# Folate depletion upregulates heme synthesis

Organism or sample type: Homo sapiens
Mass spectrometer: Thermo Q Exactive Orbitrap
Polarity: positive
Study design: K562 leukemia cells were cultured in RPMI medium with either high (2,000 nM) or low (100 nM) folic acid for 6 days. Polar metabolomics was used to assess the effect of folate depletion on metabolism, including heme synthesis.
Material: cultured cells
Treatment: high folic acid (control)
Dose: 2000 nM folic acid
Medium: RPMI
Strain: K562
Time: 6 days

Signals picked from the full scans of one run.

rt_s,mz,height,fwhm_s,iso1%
4,74.097,5.6e7,12,-
22,74.097,2.0e7,14,-
33,74.097,1.7e7,17,-
55,74.097,1.1e7,6,-
77,74.097,8.8e6,9,-
90,74.097,7.8e6,17,-
95,577.519,2.6e6,6,-
95,339.289,2.3e6,9,-
95,838.559,2.0e6,11,-
95,836.544,1.7e6,6,45
97,750.540,3.2e6,13,45
97,87.398,2.8e6,22,-
97,748.525,2.3e6,11,75
97,790.570,2.1e6,15,52
97,792.552,2.0e6,15,48
97,885.368,1.9e6,9,47
99,760.584,2.8e8,15,46
99,786.600,1.1e8,15,49
99,758.569,5.8e7,15,44
99,391.284,3.8e7,11,28
99,746.605,2.9e7,17,45
99,436.342,2.6e7,11,28
99,808.584,2.5e7,13,50
99,784.584,2.0e7,13,50
99,782.569,1.9e7,13,49
99,806.569,1.6e7,13,55
99,834.600,1.3e7,13,52
99,810.599,1.3e7,13,47
99,832.585,1.2e7,11,52
99,184.074,1.0e7,17,-
99,814.632,8.9e6,15,51
99,746.569,8.1e6,15,44
99,780.553,7.6e6,13,49
99,772.620,7.4e6,17,49
99,794.605,7.3e6,13,52
99,792.589,7.2e6,13,53
99,812.615,7.1e6,13,43
99,836.614,6.3e6,13,52
99,768.588,6.1e6,15,53
99,770.604,5.6e6,15,58
99,772.583,4.9e6,13,51
99,766.573,4.7e6,15,52
99,84.620,4.5e6,13,-
99,744.553,4.5e6,13,49
99,774.598,4.4e6,15,40
99,716.558,4.0e6,17,44
99,87.399,3.8e6,13,-
99,756.554,3.8e6,15,50
99,81.394,3.4e6,9,-
99,84.619,3.2e6,13,-
99,820.620,2.8e6,13,58
99,724.527,2.8e6,15,44
99,742.574,2.8e6,13,39
99,766.536,2.7e6,11,44
99,818.605,2.4e6,13,64
99,804.554,2.2e6,11,39
99,81.393,2.2e6,15,-
99,854.569,2.1e6,13,58
99,464.373,2.0e6,15,39
99,84.285,1.9e6,15,-
99,87.511,1.9e6,15,-
99,768.551,1.9e6,15,45
99,279.159,1.8e6,13,-
99,125.000,1.8e6,19,-
99,720.552,1.7e6,15,44
99,384.772,1.7e6,13,-
101,732.554,9.4e7,15,43
101,706.538,2.5e7,17,40
101,744.590,1.6e7,17,46
101,718.574,1.2e7,17,45
101,84.509,1.0e7,13,-
101,704.523,8.4e6,17,39
101,730.538,7.4e6,15,45
101,678.506,5.0e6,15,38
101,692.558,3.8e6,17,51
101,718.538,3.3e6,15,46
101,690.542,2.9e6,17,37
101,774.634,2.9e6,19,43
101,776.581,2.5e6,15,55
101,760.656,1.9e6,15,51
103,703.575,1.6e7,19,40
103,401.341,2.0e6,17,44
106,393.286,2.6e7,15,22
106,376.259,1.2e7,15,21
106,421.317,7.4e6,17,25
106,449.349,7.1e6,17,25
106,84.507,5.0e6,13,-
106,701.558,4.1e6,17,35
110,87.400,2.6e6,19,-
110,171.029,1.9e6,11,-
112,524.372,1.3e7,19,31
112,522.356,7.7e6,17,30
112,421.145,5.5e6,11,17
112,433.145,5.2e6,11,15
112,392.155,2.0e6,11,-
112,356.352,1.9e6,22,27
112,568.340,1.8e6,17,33
114,416.119,3.1e7,9,18
114,496.340,1.6e7,17,27
114,388.088,1.5e7,11,17
114,371.061,7.5e6,9,21
114,302.087,5.2e6,11,15
114,365.155,4.0e6,11,-
114,288.290,2.9e6,24,20
114,320.098,2.0e6,15,-
114,444.150,2.0e6,9,-
114,289.103,1.9e6,28,-
114,348.129,1.8e6,11,-
116,198.040,1.3e7,11,7
116,217.107,1.1e7,11,11
116,463.156,4.2e6,11,22
116,232.082,3.8e6,17,10
116,202.071,3.4e6,13,-
116,364.124,3.0e6,13,-
116,337.161,2.8e6,11,-
116,257.113,2.3e6,21,-
116,400.088,2.3e6,11,-
116,173.081,2.0e6,11,-
116,169.086,2.0e6,11,-
118,248.076,5.2e7,11,10
118,293.134,1.7e7,11,11
118,74.097,1.0e7,71,-
118,225.087,9.6e6,11,10
118,186.076,4.6e6,11,-
118,256.045,3.6e6,11,-
118,197.056,1.7e6,11,-
121,128.034,3.2e7,9,5
121,188.056,2.9e7,9,7
121,100.039,4.6e6,9,-
121,292.103,3.3e6,15,-
121,296.134,3.0e6,11,-
121,401.119,2.6e6,13,-
121,262.092,2.3e6,28,-
121,251.076,1.9e6,11,-
123,243.050,3.4e7,11,11
123,320.134,2.2e7,11,16
123,283.056,1.9e7,11,11
123,211.024,1.4e7,11,-
123,288.108,6.9e6,11,-
123,183.029,6.3e6,11,-
123,275.076,5.7e6,11,-
123,190.071,5.3e6,11,-
123,324.129,3.9e6,9,-
123,296.097,3.5e6,9,-
123,199.060,2.7e6,9,-
123,158.045,2.6e6,13,-
123,276.071,2.4e6,9,-
123,151.003,2.4e6,9,-
123,176.056,2.4e6,6,-
123,176.092,2.2e6,13,-
123,362.108,2.0e6,17,-
123,274.274,2.0e6,19,-
123,233.066,1.9e6,11,-
123,344.098,1.8e6,15,-
123,227.067,1.8e6,13,-
125,309.127,1.5e7,11,15
125,272.076,1.4e7,9,12
125,254.066,1.1e7,9,13
125,234.097,7.0e6,11,10
125,240.050,5.4e6,11,-
125,222.040,3.8e6,9,-
125,239.103,3.1e6,11,-
125,226.180,2.9e6,9,-
125,317.134,2.8e6,9,-
125,182.045,2.4e6,13,-
125,270.061,2.2e6,28,-
125,295.150,2.0e6,13,-
125,244.191,1.8e6,9,-
127,229.035,2.2e7,11,9
127,306.118,1.6e7,11,14
127,196.061,4.6e6,13,-
127,278.087,2.6e6,21,-
127,136.003,2.5e6,11,-
127,206.103,2.5e6,13,-
127,200.056,2.1e6,30,-
127,318.118,2.1e6,15,-
127,213.040,1.9e6,13,-
127,294.082,1.8e6,11,-
127,194.118,1.7e6,11,-
129,230.066,4.0e8,11,10
129,162.076,6.0e7,11,7
129,256.082,2.2e7,9,11
129,250.092,1.0e7,11,8
129,170.045,9.3e6,21,-
129,102.055,9.2e6,11,-
129,261.060,7.7e6,13,11
129,192.087,5.3e6,11,-
129,142.050,3.8e6,13,-
129,305.134,3.5e6,11,-
129,344.228,3.3e6,9,-
129,168.029,3.2e6,11,-
129,169.097,3.2e6,11,-
129,197.092,3.0e6,13,-
129,167.045,3.0e6,11,-
129,110.024,2.8e6,11,-
129,275.124,2.4e6,13,-
131,218.066,4.7e7,11,9
131,281.134,1.0e7,11,10
131,243.098,9.6e6,11,13
131,300.202,9.3e6,9,-
